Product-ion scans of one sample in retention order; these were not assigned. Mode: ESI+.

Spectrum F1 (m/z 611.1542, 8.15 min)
147.1172 1
221.0842 2
239.0457 1
295.1097 2
299.0626 1
355.0699 7
356.0700 10
423.0000 29
499.0303 4
555.0935 56
611.1562 100

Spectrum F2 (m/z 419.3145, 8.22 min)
85.0697 10
127.1039 61
149.0493 7
191.1947 2
245.0991 3
261.1432 2
265.2717 4
275.0907 100
293.1345 33
301.2207 21
325.2404 2
345.2464 2
359.1606 9
360.0635 3
361.1298 3
363.0594 7
373.4429 3
375.1864 3
383.3234 3
401.2099 19
402.1671 13
410.2749 3

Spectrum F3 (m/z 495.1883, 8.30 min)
127.0154 10
175.0148 3
179.0466 9
181.0259 32
195.0413 13
209.0570 8
227.0466 6
231.0771 2
239.0461 3
257.0571 2
283.1092 17
313.1196 52
339.1682 2
369.1821 94
383.0654 6
439.1278 100
495.1900 85

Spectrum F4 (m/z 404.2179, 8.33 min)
221.0352 35
257.1062 10
283.2719 18
321.2737 11
330.9794 12
340.7791 11
344.0304 48
344.9282 16
347.3627 14
348.2757 15
358.1502 14
360.1335 21
362.1947 19
362.9883 10
368.0421 26
369.2533 23
374.2362 12
385.8199 63
386.4479 57
387.3126 100
395.8193 24
404.2127 96

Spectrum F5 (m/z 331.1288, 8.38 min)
101.1112 6
130.0364 3
174.9815 50
177.1763 6
180.9900 5
185.2007 3
210.1207 4
227.1448 8
231.1613 27
243.2633 3
253.0389 19
255.1178 11
271.2263 15
273.1426 3
275.0583 100
285.0870 4
295.1921 3
303.2592 3
313.2563 32
314.2231 2

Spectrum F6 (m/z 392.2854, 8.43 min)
111.1199 4
149.0232 100
150.0265 54
161.0368 6
165.1491 4
167.0351 11
195.1754 4
202.0560 4
269.2289 5
300.2211 4
335.0435 17
336.0478 66
337.0273 7
337.0480 9

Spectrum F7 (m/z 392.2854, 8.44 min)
113.0135 42
149.0597 87
150.0584 45
167.0674 17
168.0872 9
261.1744 22
262.1154 23
279.1333 44
280.2014 100
306.8773 10
332.1864 9
333.0475 9
334.0552 10
335.1106 6
336.0675 26
337.0834 14
348.3203 10
354.0349 6
356.1805 17
364.0344 12
374.2823 76
375.2549 14

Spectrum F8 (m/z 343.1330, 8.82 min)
105.0048 37
221.0415 22
223.0237 100
249.0797 2
325.1143 3

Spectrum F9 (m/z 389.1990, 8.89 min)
175.0153 10
176.0187 6
177.0197 8
231.0780 3
232.0815 3
233.0829 4
276.0712 6
277.0736 7
331.1288 3
332.1336 31
333.1359 100
389.1974 10

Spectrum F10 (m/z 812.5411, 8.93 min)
207.8996 86
356.2150 4
454.1932 3
509.0893 3
528.3193 4
530.3908 4
548.3027 4
605.6160 85
606.5194 6
627.5779 43
645.6738 7
704.2255 3
714.6620 49
724.2898 3
725.6785 100
726.9661 5
752.1124 5
768.2390 9
772.1235 5
776.2358 5
794.4357 5
795.3079 5

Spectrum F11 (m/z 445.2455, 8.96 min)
211.1203 6
248.1189 13
259.2314 6
262.0280 7
296.8577 9
341.0539 6
363.0067 7
365.1404 5
384.3219 18
385.1626 17
385.8298 6
386.9531 6
389.1057 9
400.6940 5
402.9673 6
404.1930 8
409.2024 22
417.2081 8
427.3064 40
428.4860 41
429.2756 100
436.7500 14

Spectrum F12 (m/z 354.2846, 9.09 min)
103.0430 100
175.0325 90
336.2951 11
337.2223 58

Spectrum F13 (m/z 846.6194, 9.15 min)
562.6063 5
564.2916 8
590.3723 3
637.0846 3
658.5511 4
659.6405 10
660.5396 7
661.6843 100
684.6560 3
745.7688 4
759.7271 15
760.9573 4
785.9159 3
802.2111 7
808.5731 3
811.4969 4
813.9965 3
827.8038 6
828.7341 10
829.6257 14
837.9325 6
846.6089 14

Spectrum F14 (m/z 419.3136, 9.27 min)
127.0973 46
148.9711 15
203.0841 2
261.1938 3
275.0860 100
289.0342 2
293.1256 48
314.0585 2
334.1561 3
334.9903 3
359.0648 8
361.2692 3
374.8078 3
376.3608 2
377.4117 3
378.6772 3
383.2548 4
384.2355 4
387.0505 4
401.1559 21
402.1020 10
403.0066 2

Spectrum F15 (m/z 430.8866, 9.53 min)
208.9115 12
210.8782 5
311.3133 3
318.9211 49
320.8634 100
412.3056 3
413.2546 6

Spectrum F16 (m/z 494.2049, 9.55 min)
409.0630 4
409.8608 3
431.0389 3
432.0240 2
433.4818 3
434.2436 7
435.0960 3
439.2245 3
450.4354 2
451.3018 4
462.2776 2
464.3249 2
476.0854 21
477.1461 100
485.2512 6

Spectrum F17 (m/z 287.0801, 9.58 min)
128.9811 2
177.0094 100
187.0469 3
227.0638 7
231.1283 7
241.2811 3
243.9864 3
245.1607 3
269.1750 40
270.1434 3

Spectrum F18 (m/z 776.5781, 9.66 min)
225.0872 4
465.0284 4
527.5076 3
591.6608 100
640.4595 5
671.6235 4
678.7393 8
691.2867 5
701.5035 4
702.9521 4
713.1372 5
715.6279 4
718.7008 6
739.3287 8
748.5513 10
758.5638 21
759.8497 10
761.7966 8
767.6127 8
770.1172 3
771.0968 5
774.0015 4

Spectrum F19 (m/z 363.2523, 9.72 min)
149.0975 16
195.1147 2
205.2068 2
233.1677 2
241.1760 3
247.0547 100
265.1701 16
291.2233 3
302.9689 5
304.9651 2
317.2180 20
318.9902 4
328.3632 2
331.2479 3
345.2219 33
346.1871 5

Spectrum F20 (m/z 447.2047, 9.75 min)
149.0233 1
165.0310 2
241.0632 1
297.1249 2
335.0802 1
353.1873 26
391.1431 16
447.2057 100

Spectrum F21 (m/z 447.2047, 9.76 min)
141.0909 12
289.1159 15
297.1675 2
307.1834 8
335.1779 3
353.1801 59
391.1501 100
429.2159 5
431.1723 5

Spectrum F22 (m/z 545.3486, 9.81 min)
313.1259 14
341.1207 13
351.1729 65
425.1389 14
443.1098 16
444.8105 17
460.1615 29
461.1785 19
470.6695 20
485.2577 68
487.1636 64
501.2367 17
502.4835 23
509.0463 17
510.1776 26
513.4390 23
524.2808 18
526.8271 51
527.5512 100
528.4115 58
533.7607 30
536.5270 27

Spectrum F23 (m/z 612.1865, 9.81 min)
120.1592 6
149.0444 28
221.0841 33
223.0804 8
239.0951 16
281.0503 14
283.0497 8
285.0099 33
286.0091 12
287.0066 16
299.0601 20
300.0639 10
301.0584 10
355.0701 65
356.0696 33
357.0673 100
400.9976 7
402.9831 11
417.0334 14
420.9926 9
539.0988 8
595.1634 19

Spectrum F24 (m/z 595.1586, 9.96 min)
403.2832 3
407.0881 8
415.3394 3
480.4993 3
509.4029 6
510.4376 3
511.4866 3
519.2245 3
532.0519 4
535.0411 16
536.3375 3
537.4030 9
539.0906 100
540.1392 4
545.0469 3
550.9559 8
551.9120 3
559.3213 4
565.2384 20
576.4602 4
577.3037 19
578.2886 15

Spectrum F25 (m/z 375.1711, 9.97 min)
263.0464 44
319.1090 100
375.1715 54

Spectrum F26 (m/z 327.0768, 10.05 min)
99.1158 2
105.0840 3
169.0879 2
175.0070 8
205.2237 2
207.0681 19
221.1757 2
223.0999 4
235.2571 3
245.1041 2
250.9462 100
253.2355 9
267.0458 14
271.1610 3
281.1711 7
283.2229 3
295.2536 2
299.2762 5
309.2124 19
310.2759 3

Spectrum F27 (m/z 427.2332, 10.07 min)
110.9746 3
128.9787 13
141.0731 3
269.1661 100
287.1581 26
409.2828 8
410.2888 6
418.6551 4

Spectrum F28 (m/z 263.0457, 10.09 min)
105.0531 53
115.0394 5
121.0120 7
131.0768 4
133.0421 5
135.1271 4
141.1414 8
147.1052 7
153.1728 15
165.0180 9
191.2462 13
199.0313 9
203.1612 4
204.0677 6
205.2110 11
219.0654 5
221.9844 15
223.1021 5
235.1521 12
236.2081 6
245.3076 100
246.2420 7

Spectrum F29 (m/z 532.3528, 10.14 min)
431.2635 21
487.2612 100
487.8635 4
515.3464 6

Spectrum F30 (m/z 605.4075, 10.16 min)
265.1926 10
321.0980 4
509.3341 4
544.9696 5
546.3461 16
547.3580 100
549.2266 3
570.2516 3
587.2247 7
588.3182 8
605.4094 68

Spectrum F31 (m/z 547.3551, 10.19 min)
164.9989 6
341.1472 9
353.3725 3
371.1352 18
459.4463 2
462.2542 3
485.3620 3
486.6731 4
487.3118 100
488.4512 7
489.3849 3
491.1557 2
503.1598 3
505.6869 2
515.1895 65
515.8083 3
528.9997 10
529.6291 6
530.4305 8
538.5893 11

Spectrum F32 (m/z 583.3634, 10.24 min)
283.2936 8
317.2858 8
449.2994 8
494.3675 10
499.1510 10
521.0483 14
523.0467 44
524.2038 18
525.2841 100
537.1841 9
539.0352 23
540.0812 12
541.0699 10
542.2562 12
548.2378 8
551.6834 9
557.6144 12
565.1163 70
566.0035 41
566.6158 37
575.1044 19
583.3608 78

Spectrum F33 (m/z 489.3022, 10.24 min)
320.1131 6
321.1153 8
375.1720 10
376.1753 63
377.1777 100
432.2376 10
433.2404 36
489.3033 4

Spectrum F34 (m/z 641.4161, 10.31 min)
286.9135 31
359.2576 25
435.2823 23
485.5076 29
525.4073 26
531.2038 64
541.8809 34
543.3835 40
545.4605 89
555.9911 23
561.7233 26
565.3118 55
581.0670 48
583.4158 55
584.3755 33
585.3369 62
597.0516 84
597.9620 42
623.4504 95
624.3862 25
629.4671 38
632.9858 100

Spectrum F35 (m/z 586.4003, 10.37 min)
265.2016 3
404.3224 2
431.3780 4
442.8839 5
487.4625 24
491.1257 4
519.0234 3
525.2861 15
526.2714 100
527.2511 21
529.8873 7
531.1918 8
542.8655 3
543.7243 4
544.5502 7
545.3040 9
547.2884 5
550.2469 7
551.5609 3
561.4026 4
568.1152 11
569.4306 58

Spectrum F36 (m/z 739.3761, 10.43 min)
253.0736 16
478.9760 10
531.2651 11
532.3544 6
543.2579 5
545.3596 100
557.3409 4
569.5471 6
574.2883 6
641.5399 22
642.6392 4
654.2734 4
666.1077 6
676.3318 6
677.0553 6
679.4971 6
681.5286 6
693.3264 4
695.2854 12
720.2706 5
721.3368 22
722.3344 10

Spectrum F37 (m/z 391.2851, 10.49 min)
209.1086 33
224.1002 100
240.0298 61
290.2021 68
297.7636 53
310.3475 27
328.1257 31
373.1993 77
374.2697 55
378.4400 28

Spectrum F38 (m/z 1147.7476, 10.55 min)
227.9547 10
270.9892 14
578.2637 19
612.0088 13
628.2191 10
639.3572 41
817.3237 41
910.8280 53
1004.4019 11
1020.0079 18
1033.4689 31
1067.3589 23
1090.2072 30
1091.6740 35
1092.3375 22
1097.4801 39
1106.1415 33
1108.8024 18
1113.3091 100
1115.2628 38
1138.1550 32
1142.8132 57

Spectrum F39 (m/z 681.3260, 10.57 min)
195.0330 100
357.4210 3
369.1510 4
397.4778 4
413.4337 3
449.5065 5
472.3535 3
523.3033 4
531.5378 3
535.8079 5
548.3549 4
586.9062 4
601.4334 4
620.3174 3
621.2870 14
636.8294 5
637.5000 8
639.2665 10
645.4316 4
655.3254 3
663.3774 38
664.1201 3

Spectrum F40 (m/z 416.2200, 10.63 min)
314.3468 2
327.2149 2
342.2562 3
360.2066 6
371.2370 5
398.4320 10
399.2254 100
407.7531 3

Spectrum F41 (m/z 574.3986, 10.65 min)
245.1862 3
385.3051 4
389.4532 7
396.1503 3
411.2685 3
431.3628 9
447.7578 8
487.3891 100
488.4066 12
489.3319 3
493.0890 4
514.2321 8
515.2143 8
517.3057 3
518.6259 4
531.1046 5
534.3969 3
539.4022 6
547.1762 3
556.5203 13
557.4372 23
558.7171 5

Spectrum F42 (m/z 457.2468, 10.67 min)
111.0372 38
160.9310 27
192.8077 13
237.1795 80
311.2297 52
339.2611 33
340.1973 29
350.8967 55
363.9695 53
371.1172 56
380.2202 35
397.2957 34
399.6637 44
401.2525 37
406.2441 34
408.4754 38
416.2422 100
438.9237 84
450.0212 21

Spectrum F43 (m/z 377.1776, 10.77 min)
263.0464 11
264.0499 37
265.0522 51
319.1077 3
320.1123 35
321.1151 100
377.1778 51

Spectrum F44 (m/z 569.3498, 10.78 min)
113.0403 3
162.0342 4
182.8875 5
226.9208 4
243.1525 4
375.1552 8
398.1782 4
405.3137 15
452.7067 3
457.1648 5
475.1720 14
510.2825 16
511.2842 100
513.2208 6
515.2653 4
531.2348 13
554.1572 13
555.1644 4
561.6862 4

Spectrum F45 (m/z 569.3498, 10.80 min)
251.8903 6
325.2219 5
380.9001 3
395.1925 3
405.3374 3
467.4626 6
475.2624 3
485.4192 4
509.3592 13
510.3956 27
511.3979 100
513.3498 32
514.3631 6
523.4098 5
525.5541 8
528.2037 5
533.3956 7
534.4564 5
551.2664 36
552.2955 14
560.4799 17
561.3903 4

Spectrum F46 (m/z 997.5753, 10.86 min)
96.0362 5
103.9735 6
106.8966 7
124.8685 7
200.2455 6
204.9231 6
321.0899 5
335.0608 6
369.9289 7
375.1581 9
418.9315 5
431.2232 7
459.0864 6
485.8275 6
509.2782 61
510.2817 100
511.2842 55
531.2645 9
572.5789 6

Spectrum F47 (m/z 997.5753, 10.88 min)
509.2887 58
510.3226 100
511.2955 59

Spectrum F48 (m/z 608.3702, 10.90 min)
183.8423 10
220.1118 8
435.5191 8
466.4330 13
493.0217 10
508.1806 12
521.3962 9
528.2635 23
533.4088 11
535.2497 15
547.6075 10
548.3483 93
549.3011 50
550.4282 29
551.3074 99
552.2673 44
553.2983 100
572.2804 50
589.6684 11
590.6685 43
591.4627 49
593.2592 9

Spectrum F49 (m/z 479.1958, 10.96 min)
245.2399 11
296.1752 34
315.7530 13
354.3567 26
369.1739 52
371.0299 6
391.1826 27
404.0458 6
433.2767 19
447.2164 100
461.3307 42
462.1136 20
462.7284 20

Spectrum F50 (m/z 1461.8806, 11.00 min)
435.9456 17
635.1398 19
776.3523 24
835.8459 16
853.2982 32
953.3910 15
975.4677 54
1033.3193 27
1120.7711 43
1124.6733 19
1276.4463 22
1328.3944 18
1375.8373 21
1376.9434 31
1400.1610 44
1405.3307 22
1420.2561 14
1424.9496 100
1426.6083 29
1444.1511 21
1444.8524 16
1446.5050 25

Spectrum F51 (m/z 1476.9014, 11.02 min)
532.0415 5
601.6617 4
703.4827 11
712.3726 4
875.5627 16
901.7271 12
969.2625 11
991.1747 6
1237.8893 9
1298.7092 7
1322.7557 100
1330.6841 15
1336.6543 4
1390.6810 5
1391.5461 11
1404.8206 7
1417.8738 7
1433.6223 5
1441.5121 5
1459.0067 14
1461.1747 16
1473.1960 10

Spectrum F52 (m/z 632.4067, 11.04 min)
146.0409 19
507.7841 8
514.9376 8
517.2486 4
527.4813 4
530.2050 5
531.4014 7
532.5619 5
544.2988 5
547.2670 30
549.1458 6
550.3678 5
558.3740 5
572.2098 100
573.0925 14
574.3957 7
586.5030 5
589.3316 14
599.0468 6
602.2649 5
614.3058 60
615.3882 27

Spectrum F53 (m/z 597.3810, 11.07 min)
250.2818 17
310.1388 20
314.2029 16
324.9912 17
382.2802 19
395.0847 29
417.1346 32
422.2819 27
450.2586 10
451.2716 22
486.1742 41
491.0298 13
511.0073 40
538.1498 21
541.2812 71
542.0639 23
565.5780 28
567.2101 100
568.2598 34
570.2053 64
572.8943 18
581.2231 13

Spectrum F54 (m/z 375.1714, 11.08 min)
263.0464 46
319.1090 100
375.1716 58

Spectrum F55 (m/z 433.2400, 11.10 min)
98.9843 100
208.9529 19
210.9499 26
212.9462 3
320.9189 4
321.1153 3
322.9153 2
376.1749 4
377.1777 15

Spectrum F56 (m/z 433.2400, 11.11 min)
320.8433 14
322.9473 14
375.1740 3
376.1866 34
377.1567 100

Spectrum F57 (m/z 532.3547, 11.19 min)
195.0029 3
319.1106 3
320.1123 3
375.1718 50
376.1754 100
431.2341 27
432.2374 99
487.2942 2
488.3001 42

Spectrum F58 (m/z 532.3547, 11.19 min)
431.2538 6
432.2346 18
487.3300 13
488.2931 100

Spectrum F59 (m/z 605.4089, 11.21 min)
247.2678 5
249.2870 3
265.2351 27
267.1600 14
321.2727 7
341.3148 4
488.3004 2
503.4709 3
509.3314 9
529.3456 2
531.6398 7
546.5377 17
547.4009 100
548.1597 2
562.4757 7
563.3579 4
564.3158 2
570.2311 3
573.5699 2
586.8896 4
587.5652 4
588.3895 7

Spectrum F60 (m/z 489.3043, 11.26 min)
319.1090 6
320.1121 20
321.1148 20
375.1700 11
376.1747 63
377.1775 100
432.2320 4
433.2400 11

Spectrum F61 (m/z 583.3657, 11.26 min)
97.0760 54
112.9538 6
160.1521 6
182.9743 7
233.0656 6
286.7018 6
313.3714 7
319.0962 8
389.1884 5
397.7582 6
431.2216 7
448.2947 5
487.2947 8
525.2497 57
543.2538 100
545.3405 9
561.2628 25

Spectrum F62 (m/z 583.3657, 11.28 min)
293.2242 3
341.0631 4
397.3304 4
437.2549 4
438.3424 3
486.6669 3
487.3936 3
495.6013 3
507.3615 4
509.1833 4
523.2896 9
524.4664 12
525.3093 100
526.2981 5
527.1575 9
548.6685 3
551.3372 3
565.3036 21
566.0620 10
567.1407 4
571.5664 6
574.5145 7

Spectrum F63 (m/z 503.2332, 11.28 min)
165.0316 1
217.0986 23
297.1251 2
315.1354 1
353.1874 8
371.1977 2
391.1049 1
447.1690 29
503.2315 100

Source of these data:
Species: Homo sapiens
Mass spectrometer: LTQ Orbitrap Velos
Study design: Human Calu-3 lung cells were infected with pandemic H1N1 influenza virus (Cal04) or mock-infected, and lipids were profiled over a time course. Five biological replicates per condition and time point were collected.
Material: cultured lung cells, lipid extract
Time: 48 h
Extract: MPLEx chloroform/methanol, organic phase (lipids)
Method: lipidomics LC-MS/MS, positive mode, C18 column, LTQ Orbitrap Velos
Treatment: pandemic H1N1 influenza virus (Cal04)
Strain: Calu-3
Data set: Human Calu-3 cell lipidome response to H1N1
